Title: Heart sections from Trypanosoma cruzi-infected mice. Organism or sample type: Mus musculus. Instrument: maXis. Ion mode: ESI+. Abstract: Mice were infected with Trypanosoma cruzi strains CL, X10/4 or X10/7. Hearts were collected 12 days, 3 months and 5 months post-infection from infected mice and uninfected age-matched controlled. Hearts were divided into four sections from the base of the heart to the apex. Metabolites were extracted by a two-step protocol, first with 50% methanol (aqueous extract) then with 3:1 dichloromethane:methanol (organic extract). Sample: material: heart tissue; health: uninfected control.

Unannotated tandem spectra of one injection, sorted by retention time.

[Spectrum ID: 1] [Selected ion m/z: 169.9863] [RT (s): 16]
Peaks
114.0401,131
134.0648,51
142.0379,148
169.9871,1000

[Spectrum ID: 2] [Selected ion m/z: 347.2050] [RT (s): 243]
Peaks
75.0236,487
79.0556,825
81.0690,562
89.9440,487
91.0548,888
95.0462,362
97.0666,362
101.0582,400
105.0486,963
107.0890,675
109.0632,587
109.1028,1000
122.0970,500
123.0833,463
130.0577,612
131.0870,637
134.1094,500
136.1218,450
149.0142,500
152.0135,437
158.9935,912
159.0862,475
169.0045,388
171.9820,525
173.0159,537
173.0936,500
179.1438,475
180.0273,388
195.0445,388
219.1745,400
229.1302,587
271.2066,437
272.2043,400
299.1692,425
317.2001,400
323.1592,400

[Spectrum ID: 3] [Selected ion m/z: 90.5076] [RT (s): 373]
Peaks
85.5014,667
88.0052,1000

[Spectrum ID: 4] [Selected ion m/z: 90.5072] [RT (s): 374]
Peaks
74.9400,184
79.0166,154
79.1282,132
79.1469,154
79.3486,88
85.5021,618
88.0050,1000
88.5102,390

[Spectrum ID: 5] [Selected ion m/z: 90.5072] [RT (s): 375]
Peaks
85.5012,1000
87.9863,319
88.0062,571

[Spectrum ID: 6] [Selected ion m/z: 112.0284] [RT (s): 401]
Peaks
75.0054,83
80.0124,81
83.0090,99
83.9948,68
84.0148,1000
88.0043,244
88.9531,156
89.0024,156
89.9518,55
90.9489,389
93.0208,374
97.0102,483
98.0082,299
98.9747,136
99.9448,51
100.0069,73
100.9414,154
102.0257,81
104.9422,51
106.0154,169
107.0135,244
107.9626,97

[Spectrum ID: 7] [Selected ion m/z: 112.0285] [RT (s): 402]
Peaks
74.9730,209
80.0132,120
84.0147,551
88.0026,313
89.0106,117
90.9471,383
93.0216,1000
93.9517,82
94.0203,190
94.0627,47
95.0223,244
95.0578,73
97.0118,484
97.9649,152
98.0072,583
100.9422,149
102.9559,146
102.9792,47
106.0165,222
107.0135,190
108.9601,421

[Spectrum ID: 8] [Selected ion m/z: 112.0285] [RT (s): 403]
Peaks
74.9393,84
75.0107,293
78.9997,165
84.0136,120
84.9478,75
86.9724,75
88.0034,262
88.9535,67
89.0029,215
89.0724,168
89.9497,95
90.9487,821
92.9991,129
93.0196,768
97.0098,1000
98.0073,184
99.0077,103
100.9454,224
100.9916,165
102.9470,64
103.0065,106
106.0147,357
106.9628,201
107.0130,103
108.9594,271
112.0316,109

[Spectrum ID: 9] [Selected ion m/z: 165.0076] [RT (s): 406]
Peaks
81.0702,147
84.0420,127
84.9604,1000
86.9763,147
90.9497,111
91.0568,115
92.9450,159
93.0686,143
98.9847,147
102.9693,107
107.0605,139
109.9731,214
112.0649,107
119.9472,91
120.0239,139
120.9836,111
121.0653,167
131.9727,143
142.9986,107
